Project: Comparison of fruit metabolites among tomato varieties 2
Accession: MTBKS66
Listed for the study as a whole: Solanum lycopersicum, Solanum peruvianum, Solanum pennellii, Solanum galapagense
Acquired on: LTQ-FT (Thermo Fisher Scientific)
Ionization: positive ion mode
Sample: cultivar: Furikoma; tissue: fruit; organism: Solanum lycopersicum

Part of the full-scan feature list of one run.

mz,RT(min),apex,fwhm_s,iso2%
541.275,40.26,7.3e3,48,-
266.233,40.29,3.2e4,31,-
811.403,40.29,1.6e4,12,-
540.939,40.29,1.6e4,43,-
772.589,40.29,1.5e4,43,-
541.617,40.29,1.2e4,29,-
1125.692,40.29,1.2e4,106,-
810.452,40.29,8.5e3,38,-
611.277,40.29,7.6e3,42,-
198.186,40.31,8.6e3,15,-
812.424,40.31,7.4e3,38,-
235.176,40.31,6.9e3,49,-
759.557,40.46,3.4e4,41,-
785.609,40.46,1.6e4,95,-
610.214,40.46,9.2e3,14,-
143.118,40.46,8.8e3,35,-
376.023,40.46,6.4e3,88,-
758.617,40.49,6.4e3,31,-
785.559,40.54,1.5e4,26,-
810.385,40.54,9.4e3,12,-
610.305,40.54,5.9e3,14,-
917.624,40.57,2.1e4,175,-
309.998,40.57,1.6e4,17,-
540.622,40.57,1.1e4,42,-
378.020,40.57,6.9e3,65,-
377.046,40.57,5.4e3,17,-
811.404,40.60,1.0e4,15,-
540.630,40.60,5.9e3,24,-
1102.663,40.63,6.5e3,17,-
760.596,40.63,4.8e3,20,-
379.035,40.66,1.4e4,52,-
266.233,40.68,2.6e4,15,-
379.044,40.68,6.4e3,24,-
759.512,40.68,4.5e3,27,-
338.343,40.74,2.8e4,29,-
1495.802,40.74,9.1e3,12,-
609.240,40.74,7.5e3,74,-
249.206,40.77,2.7e4,84,-
308.001,40.77,1.8e4,57,-
345.282,40.77,8.8e3,44,-
376.050,40.77,6.7e3,35,-
760.596,40.80,6.5e3,12,-
339.346,40.82,1.3e4,33,-
756.560,40.82,9.3e3,25,-
811.443,40.82,6.4e3,12,-
380.028,40.85,2.4e4,15,-
381.037,40.85,2.1e4,13,-
224.186,40.85,9.0e3,12,-
380.042,40.85,8.9e3,22,-
610.214,40.88,8.6e3,23,-
1119.689,40.88,7.2e3,30,-
398.763,40.91,7.9e3,12,-
758.618,40.91,5.8e3,15,-
309.998,40.93,1.9e4,23,-
593.516,40.93,1.6e4,114,-
382.030,40.93,1.4e4,73,-
810.940,40.93,1.2e4,33,-
784.619,40.96,1.5e4,200,-
266.233,40.99,2.6e4,48,-
380.028,40.99,2.3e4,15,-
1367.854,40.99,1.1e4,51,-
1118.687,40.99,8.3e3,44,-
235.186,40.99,6.1e3,22,-
540.957,41.02,5.7e3,15,-
695.469,41.04,9.1e3,12,-
1141.664,41.04,7.2e3,7,-
380.044,41.04,5.0e3,22,-
812.428,41.07,7.0e3,18,-
545.947,41.10,8.0e3,13,-
610.262,41.10,6.2e3,13,-
540.622,41.10,5.5e3,13,-
1102.664,41.10,4.7e3,18,-
787.597,41.13,1.2e4,13,-
755.553,41.13,5.3e3,18,-
382.030,41.16,1.3e4,35,-
741.531,41.16,8.7e3,32,-
835.541,41.18,1.3e4,15,-
224.186,41.18,6.0e3,10,-
309.999,41.24,1.4e4,15,-
810.385,41.24,6.7e3,13,-
756.561,41.29,1.1e4,33,-
380.028,41.38,2.3e4,15,-
1132.743,41.38,8.1e3,18,-
759.621,41.38,4.9e3,21,-
327.272,41.40,1.1e4,18,-
610.302,41.40,6.8e3,40,-
376.051,41.43,5.1e3,12,-
308.001,41.46,2.0e4,33,-
309.998,41.46,1.7e4,15,-
142.098,41.46,1.1e4,26,-
611.279,41.46,6.8e3,13,-
759.511,41.46,6.5e3,25,-
235.175,41.46,6.4e3,74,-
760.561,41.51,1.3e4,21,-
380.029,41.54,2.5e4,21,-
1366.852,41.54,2.0e4,46,-
742.544,41.54,1.2e4,18,-
198.185,41.54,7.6e3,16,-
376.022,41.54,6.9e3,36,-
540.956,41.54,4.1e3,8,-
377.038,41.57,1.3e4,36,-
142.098,41.57,1.3e4,21,-
1141.670,41.57,1.0e4,51,-
786.575,41.57,6.6e3,16,-
541.274,41.59,7.4e3,21,-
610.263,41.62,6.7e3,26,-
541.617,41.65,1.1e4,50,-
470.359,41.68,1.1e4,34,-
1118.687,41.68,7.1e3,20,-
249.206,41.70,2.4e4,18,-
327.272,41.70,8.9e3,36,-
784.605,41.73,3.5e4,264,-
758.510,41.73,1.4e4,111,-
540.939,41.73,1.2e4,29,-
380.040,41.73,7.2e3,28,-
810.942,41.73,6.7e3,25,-
379.044,41.73,5.5e3,11,-
1123.640,41.76,6.7e3,26,-
308.001,41.81,1.9e4,13,-
339.346,41.84,1.0e4,18,-
376.050,41.84,6.2e3,16,-
1103.713,41.87,1.1e4,36,-
540.604,41.90,1.9e4,59,-
593.516,41.90,1.3e4,23,-
1132.744,41.90,1.0e4,18,-
610.214,41.90,9.1e3,53,-
609.311,41.90,6.1e3,23,-
266.233,41.92,1.7e4,7,-
380.043,41.92,8.1e3,46,-
811.925,41.95,2.2e4,148,-
198.186,41.95,6.6e3,15,-
812.551,41.98,1.7e4,64,-
1101.663,41.98,4.6e3,8,-
239.212,42.00,9.8e3,26,-
1366.873,42.06,1.4e4,7,-
345.283,42.06,6.5e3,8,-
812.425,42.09,8.1e3,44,-
266.233,42.11,2.3e4,48,-
786.574,42.14,5.9e3,13,-
610.262,42.14,3.3e3,10,-
249.207,42.17,2.3e4,23,-
308.001,42.17,1.7e4,40,-
813.553,42.17,8.9e3,25,-
345.283,42.17,8.8e3,67,-
609.242,42.17,7.2e3,25,-
758.601,42.20,2.9e4,305,-
309.999,42.20,1.8e4,41,-
338.339,42.20,5.9e3,7,-
1366.850,42.22,2.0e4,23,-
785.556,42.22,9.4e3,28,-
143.061,42.22,6.1e3,13,-
760.562,42.25,1.6e4,71,-
382.030,42.25,1.3e4,18,-
239.212,42.25,1.1e4,7,-
610.303,42.25,8.2e3,49,-
761.584,42.28,2.2e4,188,-
810.440,42.31,7.9e3,17,-
609.293,42.33,2.7e4,18,-
811.403,42.33,8.7e3,18,-
376.023,42.33,5.5e3,20,-
376.050,42.33,5.0e3,17,-
742.547,42.36,9.5e3,41,-
1367.876,42.44,1.1e4,15,-
545.945,42.44,8.1e3,13,-
381.037,42.47,1.9e4,46,-
785.611,42.47,9.5e3,60,-
1125.699,42.47,9.3e3,18,-
377.048,42.47,6.4e3,10,-
745.507,42.47,5.2e3,8,-
376.022,42.50,7.5e3,23,-
235.175,42.50,6.0e3,31,-
609.313,42.53,6.5e3,10,-
378.020,42.53,6.4e3,78,-
469.348,42.58,6.0e3,11,-
788.552,42.61,2.5e4,65,-
470.359,42.61,9.1e3,11,-
729.533,42.61,7.0e3,8,-
788.615,42.61,6.8e3,20,-
760.680,42.64,4.7e3,8,-
541.618,42.66,9.6e3,20,-
786.598,42.69,3.0e4,69,-
308.002,42.69,1.7e4,36,-
609.260,42.69,1.6e4,43,-
811.404,42.69,8.6e3,18,-
545.947,42.69,7.4e3,15,-
673.485,42.72,1.3e4,50,-
1366.783,42.77,8.0e3,12,-
609.313,42.83,7.1e3,22,-
266.233,42.86,2.1e4,8,-
309.999,42.86,1.8e4,23,-
1367.850,42.86,1.5e4,36,-
398.763,42.86,1.0e4,12,-
741.533,42.86,9.6e3,33,-
142.098,42.86,9.5e3,67,-
540.624,42.86,8.8e3,20,-
810.382,42.86,8.7e3,17,-
758.493,42.86,5.2e3,17,-
249.207,42.91,1.9e4,27,-
469.347,42.91,5.7e3,15,-
609.241,42.91,5.7e3,33,-
610.260,42.91,5.3e3,17,-
308.001,42.99,1.7e4,14,-
496.333,42.99,1.3e4,17,-
327.272,42.99,1.0e4,20,-
810.608,43.02,5.7e3,33,-
380.043,43.02,5.6e3,12,-
540.960,43.05,4.3e3,17,-
759.592,43.14,3.0e4,337,-
784.558,43.14,2.7e4,23,-
812.425,43.14,9.7e3,13,-
1123.645,43.14,6.6e3,9,-
376.023,43.17,5.5e3,31,-
381.031,43.17,4.9e3,20,-
377.038,43.20,1.3e4,15,-
787.598,43.23,7.2e3,24,-
376.050,43.23,4.6e3,20,-
382.031,43.26,1.3e4,63,-
309.994,43.26,4.6e3,15,-
249.207,43.29,2.1e4,18,-
785.561,43.29,1.1e4,11,-
522.357,43.29,8.7e3,9,-
728.530,43.32,2.6e4,106,-
954.590,43.32,9.6e3,17,-
810.438,43.32,6.6e3,9,-
614.443,43.32,4.9e3,15,-
787.612,43.35,2.5e4,395,-
956.629,43.35,1.7e4,55,-
1367.874,43.35,1.3e4,72,-
775.569,43.35,8.3e3,27,-
777.549,43.38,3.1e4,46,-
381.037,43.38,2.4e4,79,-
377.038,43.38,1.2e4,41,-
759.511,43.38,5.7e3,20,-
266.233,43.41,2.2e4,47,-
496.260,43.41,1.3e4,39,-
309.999,43.45,1.7e4,18,-
1279.220,43.45,1.5e4,20,-
614.499,43.45,1.0e4,17,-
609.240,43.45,8.4e3,11,-
1101.661,43.45,6.9e3,22,-
810.886,43.45,5.9e3,22,-
613.503,43.48,1.0e4,46,-
380.041,43.48,7.3e3,26,-
938.570,43.51,1.3e4,37,-
756.560,43.51,1.0e4,14,-
1119.688,43.51,9.8e3,18,-
610.301,43.51,7.7e3,20,-
810.450,43.54,5.9e3,16,-
488.274,43.57,3.4e4,37,-
308.002,43.57,1.9e4,31,-
654.515,43.57,1.6e4,37,-
957.072,43.57,1.4e4,33,-
954.592,43.57,1.3e4,17,-
1118.687,43.57,7.6e3,28,-
775.521,43.60,2.9e4,42,-
380.029,43.60,2.6e4,91,-
937.567,43.60,2.3e4,44,-
1132.747,43.60,1.1e4,30,-
1123.640,43.60,9.0e3,24,-
965.061,43.60,6.6e3,15,-
382.025,43.60,5.0e3,7,-
959.575,43.66,1.1e4,26,-
853.149,43.69,1.2e4,7,-
956.568,43.69,1.1e4,37,-
327.272,43.69,8.9e3,11,-
235.175,43.69,8.3e3,81,-
614.476,43.72,2.1e4,39,-
775.507,43.72,1.4e4,24,-
601.429,43.75,1.3e4,22,-
955.594,43.75,7.5e3,29,-
610.219,43.75,7.3e3,33,-
376.050,43.75,5.7e3,26,-
784.607,43.81,2.2e4,26,-
380.038,43.81,1.2e4,65,-
742.542,43.81,1.2e4,20,-
1103.717,43.81,9.8e3,62,-
609.240,43.81,5.8e3,15,-
540.623,43.97,7.7e3,33,-
380.028,44.00,2.1e4,26,-
1367.867,44.03,1.6e4,64,-
759.605,44.03,1.5e4,59,-
345.283,44.03,1.0e4,37,-
772.569,44.03,7.2e3,22,-
379.045,44.03,5.7e3,22,-
377.038,44.12,1.1e4,28,-
695.468,44.12,7.2e3,9,-
759.512,44.12,7.0e3,15,-
609.241,44.12,5.3e3,11,-
1118.686,44.12,4.3e3,13,-
729.534,44.15,1.2e4,50,-
327.272,44.15,1.0e4,57,-
760.549,44.15,7.3e3,37,-
1366.866,44.18,2.2e4,42,-
309.999,44.18,1.8e4,31,-
1103.712,44.18,7.8e3,26,-
745.562,44.21,7.7e3,18,-
378.020,44.21,5.2e3,24,-
784.607,44.40,1.5e4,41,-
382.030,44.40,1.4e4,43,-
359.749,44.40,1.2e4,31,-
1132.749,44.40,8.4e3,18,-
756.562,44.40,8.3e3,26,-
1101.660,44.40,8.1e3,57,-
541.618,44.40,6.7e3,44,-
308.001,44.43,1.8e4,38,-
379.035,44.43,1.0e4,26,-
376.050,44.43,5.6e3,11,-
311.995,44.46,9.7e3,15,-
810.884,44.46,6.9e3,39,-
702.511,44.46,6.4e3,16,-
540.595,44.46,5.6e3,18,-
610.219,44.46,5.0e3,13,-
610.262,44.49,6.9e3,29,-
811.401,44.52,6.3e3,15,-
730.508,44.55,2.2e4,54,-
540.604,44.55,1.2e4,39,-
382.030,44.55,1.2e4,30,-
760.543,44.55,4.7e3,13,-
789.553,44.58,1.0e4,48,-
1123.645,44.58,6.9e3,35,-
772.571,44.61,8.5e3,19,-
249.207,44.64,2.1e4,53,-
309.998,44.64,1.5e4,7,-
1103.717,44.64,7.4e3,22,-
143.118,44.64,5.6e3,22,-
539.617,44.67,1.1e4,11,-
1495.786,44.67,1.1e4,24,-
376.050,44.67,8.9e3,52,-
1118.685,44.67,7.4e3,28,-
239.212,44.70,8.4e3,21,-
609.240,44.73,6.6e3,28,-
759.625,44.73,3.9e3,13,-
610.305,44.77,4.2e3,7,-
266.233,44.80,2.2e4,17,-
761.584,44.80,2.1e4,117,-
325.322,44.80,1.5e4,26,-
325.322,44.83,1.1e4,19,-
284.296,44.83,1.1e4,37,-
695.469,44.83,9.9e3,30,-
609.312,44.83,7.0e3,32,-
744.558,44.86,2.4e4,121,-
469.347,44.92,7.3e3,47,-
269.812,44.98,1.1e4,43,-
540.939,45.02,1.3e4,48,-
539.630,45.02,9.8e3,15,-
541.618,45.02,9.4e3,6,-
378.020,45.08,5.7e3,13,-
266.233,45.11,2.0e4,43,-
308.001,45.11,2.0e4,32,-
539.618,45.11,1.3e4,39,-
309.999,45.14,1.7e4,21,-
540.604,45.14,1.6e4,17,-
810.438,45.14,1.1e4,20,-
810.885,45.14,9.7e3,13,-
1366.791,45.14,5.9e3,13,-
1124.642,45.14,4.7e3,15,-
609.241,45.17,8.9e3,13,-
601.427,45.17,7.7e3,11,-
308.001,45.20,1.7e4,9,-
540.623,45.20,1.1e4,30,-
697.485,45.20,8.1e3,17,-
773.594,45.23,2.5e4,174,-
279.160,45.23,1.8e4,13,-
818.416,45.23,1.1e4,17,-
610.262,45.23,6.4e3,21,-
810.370,45.23,4.0e3,15,-
610.305,45.26,5.8e3,21,-
539.626,45.36,1.2e4,15,-
378.020,45.36,5.3e3,13,-
359.751,45.39,1.1e4,28,-
308.001,45.42,2.2e4,9,-
784.557,45.42,1.3e4,17,-
377.038,45.42,1.1e4,71,-
745.561,45.52,1.1e4,15,-
1120.736,45.52,1.1e4,11,-
609.239,45.52,9.4e3,21,-
345.283,45.52,8.6e3,64,-
143.118,45.52,7.1e3,11,-
309.998,45.55,1.9e4,24,-
470.358,45.55,1.2e4,60,-
1495.772,45.58,1.0e4,17,-
311.996,45.58,8.4e3,17,-
1102.666,45.61,7.4e3,15,-
1118.684,45.61,6.6e3,19,-
376.023,45.61,5.3e3,9,-
308.001,45.67,2.2e4,45,-
249.206,45.67,1.7e4,38,-
327.272,45.67,1.6e4,15,-
1103.707,45.67,8.6e3,24,-
539.611,45.70,1.4e4,30,-
310.311,45.70,1.4e4,21,-
379.035,45.70,1.0e4,15,-
235.175,45.70,7.1e3,57,-
1124.647,45.73,6.1e3,26,-
818.418,45.77,1.0e4,56,-
810.383,45.77,8.2e3,21,-
539.623,45.80,1.2e4,15,-
610.215,45.83,4.9e3,20,-
377.046,45.86,7.1e3,66,-
609.311,45.86,5.9e3,39,-
